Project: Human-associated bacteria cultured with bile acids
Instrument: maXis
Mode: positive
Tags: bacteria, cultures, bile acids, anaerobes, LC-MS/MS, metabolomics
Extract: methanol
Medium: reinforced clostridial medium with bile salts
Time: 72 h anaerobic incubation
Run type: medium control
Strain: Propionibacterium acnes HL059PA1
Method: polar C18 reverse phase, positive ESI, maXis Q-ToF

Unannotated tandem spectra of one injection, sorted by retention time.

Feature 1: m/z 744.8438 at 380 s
128.955 / 232 | 137.141 / 68 | 200.950 / 1000 | 226.950 / 232 | 233.044 / 79 | 284.907 / 67 | 336.924 / 372 | 340.932 / 72 | 378.904 / 91 | 523.921 / 68

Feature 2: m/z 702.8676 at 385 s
120.992 / 96 | 135.048 / 114 | 158.966 / 114 | 192.919 / 109 | 200.954 / 134 | 226.952 / 1000 | 294.861 / 172 | 318.094 / 98 | 456.815 / 100 | 690.529 / 121

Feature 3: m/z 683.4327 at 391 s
119.085 / 191 | 185.888 / 205 | 226.952 / 196 | 310.925 / 161 | 345.147 / 120 | 347.261 / 135 | 364.932 / 132 | 462.879 / 117 | 680.448 / 139 | 683.431 / 1000

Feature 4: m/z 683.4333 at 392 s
158.968 / 188 | 189.929 / 116 | 200.954 / 201 | 226.951 / 250 | 252.872 / 129 | 336.938 / 121 | 343.222 / 119 | 346.776 / 155 | 680.467 / 165 | 683.432 / 1000

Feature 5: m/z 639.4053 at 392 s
247.166 / 56 | 255.082 / 59 | 301.141 / 86 | 311.292 / 89 | 331.176 / 66 | 410.357 / 62 | 437.205 / 84 | 572.316 / 58 | 637.415 / 67 | 639.407 / 1000

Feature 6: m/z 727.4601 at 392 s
161.123 / 114 | 200.952 / 391 | 226.950 / 265 | 252.878 / 163 | 317.205 / 112 | 320.856 / 226 | 420.897 / 160 | 456.837 / 143 | 647.491 / 126 | 727.463 / 1000

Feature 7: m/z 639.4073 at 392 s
128.955 / 93 | 200.950 / 217 | 300.236 / 84 | 332.857 / 102 | 465.324 / 86 | 505.262 / 117 | 622.720 / 88 | 636.433 / 86 | 636.559 / 127 | 639.405 / 1000

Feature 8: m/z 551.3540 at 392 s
155.067 / 70 | 161.094 / 62 | 229.151 / 72 | 240.091 / 86 | 406.370 / 64 | 437.252 / 62 | 438.282 / 72 | 483.675 / 90 | 548.389 / 76 | 551.354 / 1000

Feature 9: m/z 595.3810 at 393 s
184.890 / 183 | 200.954 / 183 | 221.009 / 221 | 252.881 / 186 | 253.876 / 152 | 320.864 / 354 | 323.060 / 178 | 346.779 / 176 | 388.843 / 170 | 595.380 / 1000

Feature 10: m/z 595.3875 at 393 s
128.953 / 186 | 200.948 / 101 | 213.054 / 186 | 252.879 / 167 | 270.210 / 93 | 312.327 / 167 | 320.869 / 173 | 581.576 / 101 | 593.233 / 89 | 595.379 / 1000

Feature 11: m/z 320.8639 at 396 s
109.101 / 90 | 182.894 / 105 | 184.889 / 1000 | 184.982 / 51 | 185.889 / 162 | 319.164 / 62

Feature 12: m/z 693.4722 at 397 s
216.924 / 208 | 218.925 / 103 | 226.948 / 216 | 264.922 / 74 | 302.834 / 91 | 340.979 / 74 | 360.322 / 143 | 568.263 / 75 | 622.028 / 69 | 693.474 / 1000

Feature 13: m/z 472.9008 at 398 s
158.967 / 92 | 200.952 / 1000 | 204.985 / 79 | 224.883 / 75 | 279.161 / 109 | 347.162 / 107 | 402.267 / 88 | 435.192 / 90 | 471.250 / 105 | 471.356 / 115

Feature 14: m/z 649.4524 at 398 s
135.001 / 114 | 159.965 / 84 | 175.133 / 88 | 226.947 / 194 | 252.877 / 80 | 261.144 / 82 | 335.047 / 99 | 431.215 / 78 | 556.822 / 82 | 649.453 / 1000

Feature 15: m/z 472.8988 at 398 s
90.082 / 71 | 95.088 / 65 | 122.104 / 54 | 200.953 / 1000 | 252.876 / 77 | 384.772 / 49 | 403.211 / 82 | 470.271 / 71 | 471.304 / 110 | 471.377 / 66

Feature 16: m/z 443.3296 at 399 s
128.954 / 211 | 164.923 / 80 | 183.063 / 104 | 284.865 / 92 | 307.207 / 95 | 311.296 / 117 | 346.229 / 78 | 389.309 / 95 | 441.341 / 85 | 443.335 / 1000

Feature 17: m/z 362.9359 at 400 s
81.003 / 87 | 90.977 / 943 | 158.964 / 1000 | 159.970 / 83 | 205.012 / 107 | 226.953 / 133 | 228.989 / 98 | 310.309 / 85 | 360.298 / 113 | 361.277 / 431

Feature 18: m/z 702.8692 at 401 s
90.978 / 150 | 158.965 / 135 | 226.952 / 1000 | 295.866 / 88 | 362.857 / 119 | 362.925 / 106 | 430.841 / 115 | 453.245 / 61 | 498.836 / 62 | 653.181 / 65

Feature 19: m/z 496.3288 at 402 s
90.977 / 618 | 158.964 / 1000 | 226.952 / 745 | 268.262 / 79 | 357.152 / 76 | 411.142 / 78 | 437.199 / 69 | 449.330 / 94 | 494.287 / 96 | 496.322 / 137

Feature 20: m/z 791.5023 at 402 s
90.976 / 431 | 158.962 / 493 | 200.952 / 1000 | 226.950 / 345 | 310.929 / 482 | 352.840 / 228 | 388.846 / 315 | 483.283 / 228 | 712.374 / 315 | 736.450 / 310

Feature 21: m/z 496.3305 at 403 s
83.062 / 274 | 90.976 / 348 | 158.964 / 875 | 214.124 / 100 | 226.952 / 1000 | 280.183 / 82 | 294.863 / 90 | 357.144 / 151 | 372.130 / 82 | 496.332 / 390

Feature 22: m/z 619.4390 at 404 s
413.972 / 122 | 415.969 / 207 | 455.991 / 274 | 457.992 / 135 | 475.995 / 205 | 477.993 / 384 | 495.997 / 95 | 540.002 / 1000 | 558.019 / 521 | 619.436 / 315

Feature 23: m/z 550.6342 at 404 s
165.050 / 105 | 167.089 / 96 | 182.892 / 109 | 184.889 / 128 | 185.892 / 128 | 210.049 / 102 | 268.935 / 144 | 403.232 / 98 | 547.869 / 114 | 550.629 / 1000

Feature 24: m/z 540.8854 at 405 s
200.954 / 1000 | 256.265 / 254 | 274.280 / 129 | 283.266 / 170 | 284.298 / 81 | 311.297 / 294 | 407.239 / 282 | 468.313 / 84 | 487.266 / 97 | 538.595 / 94

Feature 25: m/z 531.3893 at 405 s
80.948 / 74 | 179.066 / 73 | 185.880 / 67 | 190.230 / 74 | 200.954 / 143 | 221.144 / 71 | 256.261 / 90 | 261.150 / 71 | 311.290 / 85 | 531.389 / 1000

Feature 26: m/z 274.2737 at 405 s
88.078 / 220 | 105.071 / 115 | 106.086 / 96 | 165.973 / 115 | 212.115 / 99 | 212.244 / 132 | 230.145 / 132 | 256.266 / 234 | 272.325 / 118 | 274.276 / 1000

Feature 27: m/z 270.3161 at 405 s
102.126 / 64 | 132.987 / 66 | 167.998 / 70 | 186.223 / 586 | 216.083 / 107 | 230.142 / 81 | 239.135 / 91 | 254.251 / 50 | 270.313 / 1000

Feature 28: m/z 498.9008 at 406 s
83.062 / 165 | 90.976 / 625 | 158.963 / 920 | 195.105 / 80 | 212.238 / 71 | 226.952 / 1000 | 252.876 / 220 | 496.333 / 74 | 496.831 / 246 | 497.322 / 72

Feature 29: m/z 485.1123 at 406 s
158.965 / 114 | 201.047 / 74 | 229.227 / 60 | 239.977 / 58 | 256.276 / 78 | 269.858 / 74 | 273.148 / 78 | 306.160 / 61 | 438.264 / 121 | 485.112 / 1000

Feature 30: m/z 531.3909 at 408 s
80.949 / 66 | 158.963 / 152 | 200.952 / 89 | 209.082 / 47 | 283.261 / 356 | 284.265 / 73 | 284.844 / 44 | 312.303 / 57 | 321.235 / 55 | 531.388 / 1000

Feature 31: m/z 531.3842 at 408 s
119.084 / 68 | 135.117 / 78 | 153.089 / 65 | 158.962 / 169 | 190.935 / 85 | 200.952 / 85 | 226.945 / 77 | 283.264 / 539 | 330.209 / 89 | 531.388 / 1000

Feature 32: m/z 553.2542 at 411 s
205.084 / 41 | 216.923 / 53 | 226.952 / 60 | 237.106 / 53 | 378.209 / 41 | 419.183 / 131 | 420.186 / 50 | 550.628 / 302 | 551.628 / 158 | 553.254 / 1000

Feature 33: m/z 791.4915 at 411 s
158.968 / 102 | 184.885 / 65 | 200.951 / 105 | 226.952 / 119 | 320.853 / 62 | 448.798 / 71 | 456.849 / 78 | 553.248 / 65 | 735.419 / 139 | 791.494 / 1000

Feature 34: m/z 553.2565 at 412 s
158.958 / 29 | 216.917 / 29 | 268.297 / 29 | 321.127 / 23 | 415.284 / 22 | 419.188 / 64 | 420.177 / 26 | 550.629 / 213 | 551.629 / 143 | 553.257 / 1000

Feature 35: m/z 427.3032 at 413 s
90.978 / 1000 | 158.964 / 688 | 163.150 / 96 | 189.015 / 121 | 226.950 / 164 | 255.160 / 91 | 357.039 / 106 | 357.144 / 110 | 425.294 / 203 | 427.303 / 645

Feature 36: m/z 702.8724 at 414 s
90.980 / 93 | 158.963 / 294 | 226.950 / 1000 | 227.952 / 94 | 228.955 / 85 | 294.865 / 72 | 294.939 / 97 | 362.927 / 190 | 430.919 / 73 | 699.452 / 63

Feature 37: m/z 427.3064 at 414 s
85.028 / 44 | 90.977 / 1000 | 158.965 / 375 | 167.102 / 80 | 185.888 / 45 | 226.952 / 101 | 357.146 / 56 | 425.290 / 109 | 427.301 / 388

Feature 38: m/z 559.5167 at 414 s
90.977 / 118 | 123.117 / 60 | 200.948 / 59 | 216.920 / 100 | 226.949 / 88 | 445.279 / 69 | 503.366 / 64 | 556.481 / 65 | 557.672 / 60 | 559.519 / 1000

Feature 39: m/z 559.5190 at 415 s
80.956 / 58 | 128.958 / 96 | 158.961 / 67 | 256.268 / 80 | 285.975 / 58 | 291.092 / 59 | 311.293 / 58 | 353.178 / 60 | 358.155 / 71 | 559.514 / 1000

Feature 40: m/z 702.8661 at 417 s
90.978 / 112 | 158.962 / 141 | 200.949 / 60 | 226.950 / 1000 | 294.865 / 81 | 294.935 / 114 | 362.928 / 145 | 430.916 / 80

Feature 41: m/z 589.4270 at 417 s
140.068 / 146 | 151.074 / 234 | 184.885 / 347 | 250.184 / 215 | 252.879 / 179 | 279.154 / 245 | 310.331 / 132 | 456.219 / 130 | 587.557 / 176 | 589.428 / 1000

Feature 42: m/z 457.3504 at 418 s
90.979 / 133 | 120.989 / 53 | 184.887 / 433 | 195.199 / 58 | 211.190 / 53 | 252.878 / 99 | 390.157 / 55 | 454.243 / 62 | 455.439 / 51 | 457.349 / 1000

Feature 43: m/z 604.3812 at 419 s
128.953 / 40 | 158.964 / 58 | 174.957 / 24 | 200.952 / 408 | 226.955 / 24 | 336.927 / 37 | 418.183 / 29 | 546.292 / 20 | 548.325 / 54 | 604.383 / 1000

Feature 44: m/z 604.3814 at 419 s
90.977 / 21 | 200.952 / 118 | 226.950 / 9 | 336.921 / 10 | 474.249 / 29 | 492.260 / 10 | 548.321 / 117 | 549.319 / 19 | 602.365 / 66 | 604.383 / 1000

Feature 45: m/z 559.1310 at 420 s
80.949 / 41 | 90.976 / 150 | 128.955 / 56 | 158.969 / 54 | 216.924 / 59 | 218.915 / 38 | 225.048 / 36 | 226.955 / 106 | 311.291 / 121 | 559.130 / 1000

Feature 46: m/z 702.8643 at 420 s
90.976 / 130 | 119.084 / 45 | 158.964 / 267 | 200.956 / 78 | 226.951 / 1000 | 362.926 / 70

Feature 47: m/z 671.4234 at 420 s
151.070 / 91 | 200.950 / 185 | 226.953 / 150 | 360.215 / 1000 | 361.218 / 190 | 407.240 / 767 | 408.246 / 318 | 604.375 / 653 | 605.382 / 246 | 671.427 / 601

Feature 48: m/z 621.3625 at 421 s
128.955 / 61 | 216.923 / 53 | 393.969 / 89 | 413.978 / 164 | 475.994 / 73 | 477.987 / 190 | 540.005 / 309 | 541.008 / 81 | 558.008 / 92 | 621.363 / 1000

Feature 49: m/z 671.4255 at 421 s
200.950 / 336 | 226.952 / 193 | 360.212 / 840 | 361.218 / 269 | 407.242 / 584 | 408.238 / 240 | 602.372 / 140 | 604.376 / 1000 | 605.397 / 112 | 671.426 / 508

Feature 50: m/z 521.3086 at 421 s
184.886 / 104 | 207.134 / 67 | 283.268 / 60 | 294.158 / 61 | 361.288 / 67 | 403.051 / 62 | 408.038 / 61 | 447.232 / 72 | 465.245 / 133 | 521.306 / 1000

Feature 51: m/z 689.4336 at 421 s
158.962 / 95 | 216.921 / 270 | 226.952 / 334 | 289.094 / 105 | 294.940 / 149 | 306.923 / 120 | 633.378 / 117 | 634.390 / 96 | 686.437 / 172 | 689.436 / 1000

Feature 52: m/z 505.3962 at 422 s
162.994 / 125 | 184.889 / 195 | 185.891 / 138 | 240.231 / 1000 | 241.237 / 230 | 252.879 / 228 | 266.178 / 156 | 299.131 / 111 | 502.386 / 154 | 505.399 / 333

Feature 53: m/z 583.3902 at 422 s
90.977 / 65 | 158.962 / 70 | 175.040 / 67 | 226.950 / 112 | 230.113 / 63 | 264.925 / 71 | 301.217 / 125 | 310.917 / 75 | 310.948 / 109 | 583.393 / 1000
